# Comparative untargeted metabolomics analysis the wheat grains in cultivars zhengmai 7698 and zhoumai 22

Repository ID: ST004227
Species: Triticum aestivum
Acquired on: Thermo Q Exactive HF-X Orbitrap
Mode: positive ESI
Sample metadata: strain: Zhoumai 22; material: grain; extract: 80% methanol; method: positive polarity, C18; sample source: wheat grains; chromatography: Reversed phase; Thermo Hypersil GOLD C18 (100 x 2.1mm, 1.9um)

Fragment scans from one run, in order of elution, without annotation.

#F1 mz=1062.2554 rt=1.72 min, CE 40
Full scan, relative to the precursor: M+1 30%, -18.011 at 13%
strong (>30%): 300.9560
medium (5-30%): 709.7587 705.6400 200.8817

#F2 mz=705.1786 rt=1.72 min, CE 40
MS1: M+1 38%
strong (>30%): 705.1786 300.9543
medium (5-30%): 659.7161 565.1704 363.0710 304.1504 124.9985 116.1237 99.0279

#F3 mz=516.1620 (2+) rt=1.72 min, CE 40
strong (>30%): 354.1083 264.0766 245.0505 217.5422 145.0497 127.0390 85.0289
medium (5-30%): 527.1429 435.1290 345.1032 305.0701 183.0509 155.0188 97.0286

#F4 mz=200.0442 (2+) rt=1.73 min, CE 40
strong (>30%): 156.0740 141.0502
medium (5-30%): 189.0069 183.1129 170.9961 164.1071 140.0469 128.9863 124.0475 110.9758 98.9757 85.0289 84.0449 55.9352

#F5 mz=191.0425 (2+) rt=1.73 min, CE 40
strong (>30%): 214.0728 177.9565 176.9979 148.0757 145.9666 130.9790 56.9655
medium (5-30%): 163.9769 148.9894 128.9859 114.9843 110.9756 98.9758 62.0608

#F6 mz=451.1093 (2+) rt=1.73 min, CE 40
strong (>30%): 397.0432 337.0210 280.0518 277.0005 213.5349 145.0494 127.0391 97.0286 85.0289 69.0341
medium (5-30%): 279.5538 279.0010 198.9687 186.9693

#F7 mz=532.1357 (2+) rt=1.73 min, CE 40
strong (>30%): 397.0437 337.0214 279.0014 277.0007 198.9689 145.0498 127.0390 85.0289
medium (5-30%): 300.9741 278.0025 234.9901 186.9695 163.0605 97.0286

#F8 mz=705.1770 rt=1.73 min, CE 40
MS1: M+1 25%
strong (>30%): 705.1814 618.5366 410.9513 312.1761 300.9902 300.9527
medium (5-30%): 399.2004 381.0708

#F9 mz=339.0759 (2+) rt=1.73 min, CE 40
strong (>30%): 272.0654
medium (5-30%): 300.9669 279.0020 272.5672 236.9910 216.5325 200.0451 191.0389 188.9695 182.0338 176.9694 158.9964 85.0286 57.0342

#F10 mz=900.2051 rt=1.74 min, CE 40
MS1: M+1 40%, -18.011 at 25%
strong (>30%): 300.9600
medium (5-30%): 709.9131 169.0127 143.1290 108.9455 93.0990 82.0108

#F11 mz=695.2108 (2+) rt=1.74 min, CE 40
strong (>30%): 300.9742
medium (5-30%): 945.2928 710.2537 139.8800 104.5116

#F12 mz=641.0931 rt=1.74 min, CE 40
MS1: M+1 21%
strong (>30%): 641.0903 479.0385 316.9860 300.9568 261.0282 219.0179 182.9968 98.9756
medium (5-30%): 279.0403 244.9657 201.0078 170.9964 158.9959 110.9756

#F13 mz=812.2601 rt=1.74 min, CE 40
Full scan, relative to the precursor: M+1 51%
strong (>30%): 709.9276 545.8693 301.0016 300.9479 75.9821

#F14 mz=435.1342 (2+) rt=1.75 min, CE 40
strong (>30%): 264.0768 245.0507 213.2758 127.0393 85.0288
medium (5-30%): 354.1030 305.0722 273.0823 272.0658 264.5785 213.3017 183.0510 145.0494 97.0287

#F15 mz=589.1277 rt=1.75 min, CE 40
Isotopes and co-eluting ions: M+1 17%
strong (>30%): 543.1231 423.0814 321.0496 279.0389 276.9996 261.0276 219.0173 213.2554 201.0071 182.9960 170.9966 98.9757
medium (5-30%): 300.9537 110.9754

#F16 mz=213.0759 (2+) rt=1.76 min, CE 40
strong (>30%): 181.0493 154.0624
medium (5-30%): 300.9512 213.0762 201.9224 183.9117 172.9927 171.0135 169.0862 153.0549 139.0388 109.0652 70.0657 55.9351

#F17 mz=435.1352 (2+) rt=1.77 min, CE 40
strong (>30%): 264.0767 245.0510 127.0390 85.0289
medium (5-30%): 354.1000 305.0718 273.0805 264.5785 246.0527 216.9247 174.0456 145.0498 97.0290 69.0342

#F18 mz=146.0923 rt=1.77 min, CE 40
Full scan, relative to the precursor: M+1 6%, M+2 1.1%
strong (>30%): 118.2301 110.5458 90.2131 84.7594 62.3992 61.1739 57.6540 51.5006 51.2964

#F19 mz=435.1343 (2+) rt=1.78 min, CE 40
strong (>30%): 264.0767 245.0509 127.0393 85.0289
medium (5-30%): 354.1050 353.5938 305.0726 273.0817 264.5765 183.0509 155.0196 145.0499 97.0289 69.0341

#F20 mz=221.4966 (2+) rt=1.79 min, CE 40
strong (>30%): 104.1073 58.0658
medium (5-30%): 189.9553 160.0758 148.0755 74.0605
weak (<5%): 207.9665 203.9353 176.1284 161.9608 149.9607 116.9630 90.9480 72.9374

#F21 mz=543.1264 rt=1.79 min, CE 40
strong (>30%): 543.1319
medium (5-30%): 381.0790
weak (<5%): 423.0815 363.0678 321.0489 300.9590 279.0388 261.0287 219.0181 201.0070 182.9964 170.9968 110.9754 98.9756

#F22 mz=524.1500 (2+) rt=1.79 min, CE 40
strong (>30%): 443.1229 362.0970 353.0916 272.0652 191.0389 182.0336
medium (5-30%): 524.1499 443.6246 272.5669 261.0283 200.0443 182.0814 127.0390 85.0289

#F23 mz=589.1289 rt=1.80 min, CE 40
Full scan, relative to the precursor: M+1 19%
strong (>30%): 543.1224 423.0810 321.0480 300.9480 279.0400 277.0008 261.0284 219.0185 201.0073 182.9968 170.9956 98.9758
medium (5-30%): 300.9898 110.9755

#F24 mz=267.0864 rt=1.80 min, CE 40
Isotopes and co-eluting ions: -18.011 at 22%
strong (>30%): 136.0617
medium (5-30%): 182.9773 177.0549 153.0546 152.0566 122.0715
weak (<5%): 267.0870 226.8936 208.8838 207.0654 162.0315 147.0440 146.0429 97.0286

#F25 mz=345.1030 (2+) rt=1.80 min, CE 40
strong (>30%): 300.9444 264.0771 255.0715 245.0506 184.0614 174.0454 127.0388 97.0287 85.0289
medium (5-30%): 300.9884 183.0510 145.0496 62.4694 57.0343

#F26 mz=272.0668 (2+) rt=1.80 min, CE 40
strong (>30%): 272.0651 200.0443 191.0389 182.0336
medium (5-30%): 263.0601 261.0284 219.0177 170.9966 158.9967 98.9757 97.0288 85.0289 73.0291 57.0342

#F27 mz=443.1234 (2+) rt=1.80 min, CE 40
strong (>30%): 272.0651
medium (5-30%): 443.1234 362.0967 281.0709 277.0006 272.5668 261.0287 219.0174 200.0442 191.0388 182.0335 158.9964 127.0390 85.0289

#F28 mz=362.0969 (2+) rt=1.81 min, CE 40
strong (>30%): 281.0712 272.0656 200.0443 191.0389 127.0391 85.0289
medium (5-30%): 281.5732 261.0282 216.8148 182.0334 158.9967 145.0496 97.0288 69.0342

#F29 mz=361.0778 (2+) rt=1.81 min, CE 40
strong (>30%): 281.0714 277.0011 191.0388 145.0495 127.0390 97.0288 85.0289 69.0341
medium (5-30%): 337.0232 280.0511 272.0663 234.9907 200.0447 182.0332

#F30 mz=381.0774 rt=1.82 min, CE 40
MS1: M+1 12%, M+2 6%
strong (>30%): 381.0787
medium (5-30%): 217.9895
weak (<5%): 329.1911 300.9666 236.9920 219.0269 215.9709 201.0164 160.9749 149.9598 144.9581 89.9401 72.9374 59.0019
